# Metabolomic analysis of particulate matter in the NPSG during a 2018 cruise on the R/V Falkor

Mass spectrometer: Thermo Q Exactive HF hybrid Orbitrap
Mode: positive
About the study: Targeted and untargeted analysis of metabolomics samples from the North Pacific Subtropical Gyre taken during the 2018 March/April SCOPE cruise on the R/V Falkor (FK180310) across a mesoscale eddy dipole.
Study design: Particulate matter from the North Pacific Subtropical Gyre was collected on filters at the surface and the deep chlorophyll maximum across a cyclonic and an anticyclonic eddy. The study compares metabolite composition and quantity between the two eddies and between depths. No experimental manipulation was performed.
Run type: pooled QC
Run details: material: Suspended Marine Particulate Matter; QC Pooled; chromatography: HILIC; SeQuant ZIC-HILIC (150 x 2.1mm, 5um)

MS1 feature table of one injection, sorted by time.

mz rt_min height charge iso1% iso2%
172.145 9.39 5.9e4 - - -
213.981 9.39 5.7e4 - - -
202.004 9.39 5.7e4 - - -
299.909 9.39 5.3e4 - - -
313.883 9.39 3.7e4 - - -
293.923 9.41 1.0e5 - - -
99.092 9.41 5.4e4 - - -
234.929 9.41 4.9e4 - - -
347.145 9.42 5.8e4 - - -
138.055 9.42 4.0e4 - - -
198.965 9.44 2.2e5 - - -
110.060 9.44 1.4e5 - - -
250.907 9.44 1.0e5 - - -
385.850 9.44 7.0e4 - - -
157.987 9.44 6.9e4 - - -
138.103 9.44 5.0e4 - - -
159.936 9.44 4.2e4 - - -
115.557 9.44 4.0e4 - - -
200.962 9.45 1.9e5 - - -
275.956 9.45 1.2e5 - - -
117.955 9.45 9.5e4 - - -
383.852 9.45 7.4e4 - - -
305.907 9.45 5.3e4 - - -
126.103 9.47 2.0e5 - - -
293.932 9.47 2.0e5 - - -
294.885 9.47 1.3e5 - - -
164.128 9.47 8.9e4 - - -
292.888 9.47 7.9e4 - - -
161.033 9.47 4.6e4 - - -
84.081 9.47 3.9e4 - - -
291.934 9.48 1.6e5 - - -
277.953 9.48 1.3e5 - - -
199.014 9.48 1.2e5 - - -
202.041 9.48 1.0e5 - - -
145.001 9.48 8.4e4 - - -
279.950 9.48 7.1e4 - - -
170.140 9.48 5.8e4 - - -
254.901 9.48 5.4e4 - - -
236.926 9.48 5.2e4 - - -
202.960 9.48 4.6e4 - - -
200.043 9.50 2.4e5 - - -
109.076 9.50 2.1e5 - - -
216.963 9.50 1.1e5 - - -
261.984 9.50 9.5e4 - - -
296.882 9.50 8.6e4 - - -
99.980 9.50 7.7e4 - - -
217.008 9.50 7.1e4 - - -
97.040 9.50 5.2e4 - - -
80.948 9.50 5.0e4 - - -
234.974 9.50 4.4e4 - - -
236.971 9.50 4.0e4 - - -
114.103 9.51 1.0e5 - - -
218.960 9.51 9.6e4 - - -
232.941 9.51 8.0e4 - - -
202.992 9.51 7.3e4 - - -
185.031 9.53 1.7e5 - - -
242.987 9.53 1.1e5 - - -
234.938 9.53 7.2e4 - - -
95.049 9.53 6.7e4 - - -
244.984 9.53 6.6e4 - - -
152.082 9.53 4.3e4 - - -
216.972 9.54 1.5e5 - - -
210.076 9.54 1.1e5 - - -
250.129 9.54 8.9e4 - - -
180.999 9.54 8.6e4 - - -
85.077 9.54 6.9e4 - - -
139.972 9.54 6.1e4 - - -
112.087 9.54 6.1e4 - - -
313.144 9.54 5.8e4 - - -
197.096 9.54 5.7e4 - - -
253.180 9.54 4.6e4 - - -
117.103 9.54 4.4e4 - - -
158.081 9.54 4.3e4 - - -
190.108 9.56 2.4e5 - - -
140.004 9.56 2.3e5 - - -
220.118 9.56 1.3e5 - - -
156.077 9.56 1.2e5 - - -
159.077 9.56 9.9e4 - - -
148.043 9.56 7.4e4 - - -
60.058 9.56 6.9e4 - - -
269.175 9.56 6.7e4 - - -
225.149 9.56 6.2e4 - - -
226.144 9.56 5.8e4 - - -
185.154 9.56 4.0e4 - - -
360.202 9.56 3.8e4 - - -
157.170 9.57 2.2e5 - - -
227.018 9.57 2.0e5 - - -
111.069 9.57 1.9e5 - - -
163.076 9.57 7.3e4 - - -
129.066 9.57 7.2e4 - - -
240.123 9.57 4.3e4 - - -
396.970 9.59 9.3e4 - - -
360.238 9.59 4.3e4 - - -
241.019 9.60 2.2e5 - - -
226.021 9.60 1.8e5 - - -
185.026 9.60 8.0e4 - - -
212.986 9.60 5.6e4 - - -
286.165 9.60 4.6e4 - - -
434.239 9.60 4.2e4 - - -
84.012 9.62 2.1e5 - - -
218.139 9.62 1.5e5 - - -
101.985 9.62 6.6e4 - - -
111.069 9.64 1.8e5 - - -
152.036 9.64 5.0e4 - - -
87.056 9.64 4.3e4 - - -
187.144 9.65 7.6e4 - - -
130.047 9.65 7.1e4 - - -
181.048 9.65 5.4e4 - - -
83.050 9.65 5.2e4 - - -
335.189 9.65 5.2e4 - - -
394.007 9.65 5.1e4 - - -
183.161 9.65 4.0e4 - - -
179.054 9.67 1.2e5 - - -
167.154 9.67 5.7e4 - - -
171.959 9.68 5.9e4 - - -
237.987 9.70 2.2e5 - - -
271.008 9.70 1.0e5 - - -
95.050 9.70 7.3e4 - - -
153.102 9.70 5.6e4 - - -
391.284 9.70 5.6e4 - - -
278.212 9.70 4.9e4 - - -
189.076 9.70 4.6e4 - - -
275.149 9.70 4.4e4 - - -
106.038 9.70 4.0e4 - - -
378.213 9.71 1.4e5 - - -
221.024 9.71 1.3e5 - - -
352.980 9.71 7.5e4 - - -
251.164 9.71 4.7e4 - - -
201.124 9.71 4.6e4 - - -
120.066 9.73 6.1e4 - - -
99.081 9.74 1.3e5 - - -
264.144 9.74 1.1e5 - - -
81.071 9.74 9.7e4 - - -
95.049 9.74 7.6e4 - - -
438.998 9.74 5.5e4 - - -
222.149 9.74 4.2e4 - - -
206.103 9.76 1.5e5 - - -
111.044 9.76 1.3e5 - - -
346.223 9.76 8.9e4 - - -
85.065 9.76 6.1e4 - - -
203.092 9.76 5.2e4 - - -
155.107 9.77 2.0e5 - - -
179.997 9.77 5.4e4 - - -
206.078 9.77 4.5e4 - - -
151.148 9.79 6.8e4 - - -
214.108 9.79 4.7e4 - - -
140.071 9.79 4.0e4 - - -
106.087 9.80 1.6e5 - - -
292.139 9.80 7.5e4 - - -
96.958 9.80 6.8e4 - - -
225.149 9.80 6.7e4 - - -
304.212 9.80 6.5e4 - - -
106.066 9.80 6.4e4 - - -
337.205 9.80 5.8e4 - - -
227.091 9.80 4.7e4 - - -
105.044 9.80 3.8e4 - - -
306.191 9.82 1.8e5 - - -
303.119 9.82 1.3e5 - - -
275.071 9.82 1.3e5 - - -
276.181 9.82 1.2e5 - - -
437.997 9.82 1.0e5 - - -
332.207 9.82 9.5e4 - - -
238.988 9.82 8.4e4 - - -
338.217 9.82 7.2e4 - - -
191.107 9.82 6.1e4 - - -
418.244 9.82 5.9e4 - - -
225.123 9.82 5.3e4 - - -
253.965 9.82 5.1e4 - - -
408.259 9.82 5.1e4 - - -
172.133 9.82 4.6e4 - - -
271.190 9.82 4.4e4 - - -
96.045 9.83 5.7e4 - - -
177.091 9.83 5.5e4 - - -
167.071 9.83 5.5e4 - - -
175.112 9.83 4.8e4 - - -
183.113 9.83 4.7e4 - - -
149.060 9.83 4.4e4 - - -
101.060 9.85 2.3e5 - - -
151.075 9.85 9.2e4 - - -
137.060 9.85 6.3e4 - - -
172.116 9.85 5.9e4 - - -
146.092 9.86 1.5e5 - - -
229.107 9.86 6.0e4 - - -
167.143 9.86 4.7e4 - - -
292.176 9.88 1.6e5 - - -
195.138 9.88 1.6e5 - - -
350.217 9.88 1.6e5 - - -
153.055 9.88 1.5e5 - - -
392.228 9.88 1.4e5 - - -
288.181 9.88 1.4e5 - - -
209.117 9.88 1.3e5 - - -
201.112 9.88 1.1e5 - - -
121.065 9.88 9.4e4 - - -
157.980 9.88 8.5e4 - - -
241.107 9.88 7.3e4 - - -
196.097 9.88 7.2e4 - - -
160.097 9.88 6.8e4 - - -
161.096 9.88 6.6e4 - - -
188.092 9.88 5.8e4 - - -
209.154 9.88 5.8e4 - - -
